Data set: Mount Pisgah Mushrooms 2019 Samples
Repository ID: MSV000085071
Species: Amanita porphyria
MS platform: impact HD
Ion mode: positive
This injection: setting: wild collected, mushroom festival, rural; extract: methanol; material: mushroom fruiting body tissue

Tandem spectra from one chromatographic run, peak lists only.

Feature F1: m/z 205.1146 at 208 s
large (>20%) | 160.0529
small (<20%) | 79.0233, 105.0406, 115.0267, 116.0212, 117.0309, 130.0382, 132.0562, 133.0377, 134.0344, 142.0405, 143.0456, 144.0205, 159.0458, 161.0578

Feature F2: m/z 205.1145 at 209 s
large (>20%) | 160.0532
small (<20%) | 95.0559, 105.0410, 115.0265, 116.0273, 117.0298, 118.0374, 130.0398, 132.0565, 133.0384, 142.0408, 143.0483, 144.0201, 146.0360, 159.0450, 161.0572

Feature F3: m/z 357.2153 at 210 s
large (>20%) | 86.0653, 105.0408, 127.0120, 137.0346, 145.0768, 146.0363, 147.0928, 159.0690, 161.0731, 229.1256, 355.1653, 357.2170
small (<20%) | 133.0394, 147.0551, 171.0943, 175.0917, 201.0811, 355.1980

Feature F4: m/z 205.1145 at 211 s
large (>20%) | 160.0530
small (<20%) | 93.0394, 105.0418, 115.0268, 117.0311, 131.0241, 132.0557, 133.0392, 142.0410, 143.0479, 159.0449, 161.0561

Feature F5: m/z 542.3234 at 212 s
large (>20%) | 127.0063, 145.0187, 498.3325, 499.3355
small (<20%) | 111.0273, 128.0096, 185.0776, 186.0858, 285.1143, 421.2463, 439.2576, 440.2601, 500.3341

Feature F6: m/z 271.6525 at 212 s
large (>20%) | 127.0062, 186.0857
small (<20%) | 81.0383, 91.0241, 93.0399, 95.0555, 99.9918, 105.0410, 107.0571, 119.0581, 128.0082, 129.0022, 133.0756, 135.0910, 147.0924, 185.0786, 187.0878, 230.0792

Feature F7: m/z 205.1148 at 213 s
large (>20%) | 160.0533
small (<20%) | 105.0398, 115.0265, 117.0302, 132.0552, 133.0367, 142.0408, 143.0457, 151.0881, 159.0439, 161.0563

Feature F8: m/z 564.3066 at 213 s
large (>20%) | 461.2400, 477.2356, 478.2410
small (<20%) | 86.0660, 120.0519, 141.0784, 159.0676, 185.0760, 186.0846, 263.1229, 351.0782, 462.2393, 463.2403, 479.2403, 505.2317, 520.3249, 562.3148, 564.3075

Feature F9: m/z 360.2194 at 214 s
large (>20%) | 137.0348, 230.1122, 310.1802, 328.1911
small (<20%) | 72.0473, 121.0025, 164.0484, 166.0750, 188.0615, 208.1626, 223.1506, 231.1147, 238.1756, 262.1292, 300.1957, 311.1840, 329.1938, 360.2188

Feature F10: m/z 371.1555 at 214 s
large (>20%) | 142.0079, 159.0610
small (<20%) | 88.9750, 105.0407, 107.0571, 109.0736, 114.0103, 127.0060, 127.0856, 136.0146, 143.0081, 149.0715, 154.1363, 160.0625, 170.0048, 185.0793, 236.1310, 369.2119

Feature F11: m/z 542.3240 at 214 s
large (>20%) | 127.0068, 145.0189, 498.3333, 499.3350, 500.3468
small (<20%) | 86.0652, 111.0282, 120.0537, 185.0771, 186.0862, 406.1502, 437.2432, 439.2549, 441.2696, 479.1706, 496.3094, 501.3517, 539.1912

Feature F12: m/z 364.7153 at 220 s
large (>20%) | 127.0065, 130.0394, 146.0359, 158.0376, 159.0435, 160.0529, 231.0770, 245.0933, 247.1084, 272.0712, 273.0879, 284.0711, 291.1010, 319.0962, 324.2364, 363.1688
small (<20%) | 185.0776, 219.0738
